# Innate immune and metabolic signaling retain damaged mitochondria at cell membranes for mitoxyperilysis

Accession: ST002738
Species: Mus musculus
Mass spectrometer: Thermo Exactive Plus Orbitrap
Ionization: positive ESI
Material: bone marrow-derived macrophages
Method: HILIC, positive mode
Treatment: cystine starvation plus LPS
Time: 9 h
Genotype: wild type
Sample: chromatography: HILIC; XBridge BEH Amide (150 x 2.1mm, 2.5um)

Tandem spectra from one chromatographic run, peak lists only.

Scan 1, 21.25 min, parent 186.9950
above 40% of base peak | 104.992

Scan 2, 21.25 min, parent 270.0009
above 40% of base peak | 104.992 105.996

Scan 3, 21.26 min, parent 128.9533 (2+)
above 40% of base peak | 128.953
10-40% | 62.982

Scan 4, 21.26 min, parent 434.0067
above 40% of base peak | 104.992
10-40% | 105.996 186.995 187.999

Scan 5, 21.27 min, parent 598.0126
above 40% of base peak | 104.992 186.995
10-40% | 105.996 187.999
below 10% | 268.998 270.001

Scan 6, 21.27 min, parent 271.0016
above 40% of base peak | 104.992 106.996
10-40% | 105.996

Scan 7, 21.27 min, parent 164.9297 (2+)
above 40% of base peak | 62.982 164.930

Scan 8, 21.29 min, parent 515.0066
above 40% of base peak | 104.992 186.995

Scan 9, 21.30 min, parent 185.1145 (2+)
above 40% of base peak | 185.115
below 10% | 58.077 62.368 65.574 77.933 78.913 108.817 110.695 132.889 165.892

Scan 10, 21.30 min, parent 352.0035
above 40% of base peak | 104.992
10-40% | 105.996
below 10% | 186.995 187.999

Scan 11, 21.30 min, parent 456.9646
above 40% of base peak | 128.953

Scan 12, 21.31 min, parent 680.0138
above 40% of base peak | 104.992 186.995
10-40% | 187.999 268.998 270.001
below 10% | 105.996

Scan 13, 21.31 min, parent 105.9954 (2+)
above 40% of base peak | 72.044
10-40% | 56.486 60.045 62.718 66.030 66.595 74.431 98.060 109.176 111.747

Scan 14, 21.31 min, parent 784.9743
above 40% of base peak | 128.953
10-40% | 292.959

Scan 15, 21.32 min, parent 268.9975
above 40% of base peak | 104.992

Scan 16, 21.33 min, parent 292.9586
above 40% of base peak | 128.953

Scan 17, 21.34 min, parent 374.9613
above 40% of base peak | 128.953

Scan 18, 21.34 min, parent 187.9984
above 40% of base peak | 104.992 105.996

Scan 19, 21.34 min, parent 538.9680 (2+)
above 40% of base peak | 128.953

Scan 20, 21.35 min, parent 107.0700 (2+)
above 40% of base peak | 89.060
below 10% | 63.044

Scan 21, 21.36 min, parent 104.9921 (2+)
above 40% of base peak | 61.053 75.055 78.349 80.000 89.223 95.499 97.902 101.660 110.137 114.027

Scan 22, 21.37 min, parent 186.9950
above 40% of base peak | 104.992

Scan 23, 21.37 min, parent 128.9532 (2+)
above 40% of base peak | 128.953
10-40% | 62.982

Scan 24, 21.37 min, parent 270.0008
above 40% of base peak | 104.992 105.996

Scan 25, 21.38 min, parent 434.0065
above 40% of base peak | 104.992
10-40% | 105.996 186.995 187.999

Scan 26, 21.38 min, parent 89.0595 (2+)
above 40% of base peak | 89.060
10-40% | 72.044
below 10% | 55.018 58.029 63.338 71.068 72.081 87.484 106.697 108.118

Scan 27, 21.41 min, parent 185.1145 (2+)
above 40% of base peak | 185.115
below 10% | 54.357 60.119 62.597 63.057 67.177 71.878 87.100 145.343 201.296

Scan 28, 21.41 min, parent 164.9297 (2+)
above 40% of base peak | 62.982 164.930

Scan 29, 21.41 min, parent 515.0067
above 40% of base peak | 104.992 186.995

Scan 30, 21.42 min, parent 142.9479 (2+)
above 40% of base peak | 124.937 142.948
10-40% | 125.107
below 10% | 58.073 83.085

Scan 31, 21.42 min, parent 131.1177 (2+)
above 40% of base peak | 131.118
below 10% | 70.065 84.081 87.092 88.076 113.107 129.102

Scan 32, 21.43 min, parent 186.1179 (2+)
above 40% of base peak | 124.937
10-40% | 186.118
below 10% | 138.055 142.948

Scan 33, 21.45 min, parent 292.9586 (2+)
above 40% of base peak | 128.953

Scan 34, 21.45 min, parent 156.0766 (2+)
above 40% of base peak | 110.071
10-40% | 132.958 150.969 156.077
below 10% | 70.958 95.060 111.984

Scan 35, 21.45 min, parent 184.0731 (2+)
above 40% of base peak | 86.096 184.073
10-40% | 60.081 125.000
below 10% | 125.107

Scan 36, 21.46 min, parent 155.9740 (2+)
above 40% of base peak | 110.071
10-40% | 132.958 150.969
below 10% | 70.958 95.060 111.984

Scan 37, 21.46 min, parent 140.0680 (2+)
above 40% of base peak | 74.096 140.068
below 10% | 98.975 114.089 116.972 116.986 134.996

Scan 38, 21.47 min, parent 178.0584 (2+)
above 40% of base peak | 178.059
10-40% | 88.021 133.037
below 10% | 85.923 86.153 118.967 120.966 123.838 154.965 160.048

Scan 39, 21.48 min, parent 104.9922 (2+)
above 40% of base peak | 60.952 65.567 71.522 73.353 76.718 94.801 96.069 98.159 112.005 114.403

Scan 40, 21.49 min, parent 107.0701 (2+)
above 40% of base peak | 89.060
below 10% | 63.044 107.070

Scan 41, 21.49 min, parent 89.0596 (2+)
above 40% of base peak | 89.060
10-40% | 58.029 72.081
below 10% | 71.068 72.044 74.030 81.828 84.304 85.342 87.004

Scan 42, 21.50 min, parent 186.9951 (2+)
above 40% of base peak | 104.992
10-40% | 88.021
below 10% | 83.085 204.922

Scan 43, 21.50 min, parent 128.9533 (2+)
above 40% of base peak | 128.953
10-40% | 62.982
below 10% | 84.081 91.624 112.112

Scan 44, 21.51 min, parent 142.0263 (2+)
above 40% of base peak | 55.055 57.070
10-40% | 83.085 142.026
below 10% | 60.045 101.096 118.967

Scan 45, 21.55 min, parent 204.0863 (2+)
above 40% of base peak | 84.081 129.102 130.086
10-40% | 141.102 147.113
below 10% | 84.044 101.107 126.055 138.055 187.108

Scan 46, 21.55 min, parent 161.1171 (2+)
above 40% of base peak | 87.044
10-40% | 57.070
below 10% | 59.049 109.152 133.065 133.101 136.113 136.518 148.744 170.899

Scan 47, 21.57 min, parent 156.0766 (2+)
above 40% of base peak | 110.071
10-40% | 156.077
below 10% | 95.060 132.958 150.969

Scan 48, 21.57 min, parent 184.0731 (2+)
above 40% of base peak | 86.096 184.073
10-40% | 60.081 125.000

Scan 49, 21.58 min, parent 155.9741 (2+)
above 40% of base peak | 110.071
below 10% | 95.060 132.958 150.969

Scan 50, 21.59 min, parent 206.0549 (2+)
above 40% of base peak | 146.982
10-40% | 84.081 86.096 206.055
below 10% | 85.084 129.102 149.117

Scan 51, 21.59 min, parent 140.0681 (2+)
above 40% of base peak | 74.096 140.068
10-40% | 98.975 116.986
below 10% | 98.071 98.984 114.089 116.972 134.996

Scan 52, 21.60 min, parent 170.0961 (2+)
above 40% of base peak | 111.092 124.087 170.097
10-40% | 109.076
below 10% | 59.061 68.049 70.065 72.081 92.049 93.057

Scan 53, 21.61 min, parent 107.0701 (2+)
above 40% of base peak | 89.060
below 10% | 63.044

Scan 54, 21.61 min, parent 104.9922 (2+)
above 40% of base peak | 87.044
10-40% | 51.997 63.473 66.513 73.724 77.255 89.172 96.003 108.799 111.646

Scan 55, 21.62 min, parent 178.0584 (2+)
above 40% of base peak | 178.059
10-40% | 88.021 133.037
below 10% | 66.399 112.019 118.967 125.092 150.217 154.964 169.834

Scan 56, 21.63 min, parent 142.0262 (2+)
above 40% of base peak | 55.055 57.070
10-40% | 83.085 142.027
below 10% | 60.045 101.096 118.968

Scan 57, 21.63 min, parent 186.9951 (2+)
above 40% of base peak | 84.081 88.021 104.992
10-40% | 83.085 130.086 130.106
below 10% | 98.984 109.101 204.922

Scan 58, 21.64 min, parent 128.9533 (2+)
above 40% of base peak | 84.081 128.953
10-40% | 62.982
below 10% | 84.044 112.112

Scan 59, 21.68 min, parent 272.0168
above 40% of base peak | 168.007 196.013
10-40% | 165.991 168.990 181.986 184.001 186.017
below 10% | 83.060 156.991 159.006

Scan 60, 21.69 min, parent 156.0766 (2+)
above 40% of base peak | 110.071
10-40% | 156.077
below 10% | 95.060 132.958 150.969
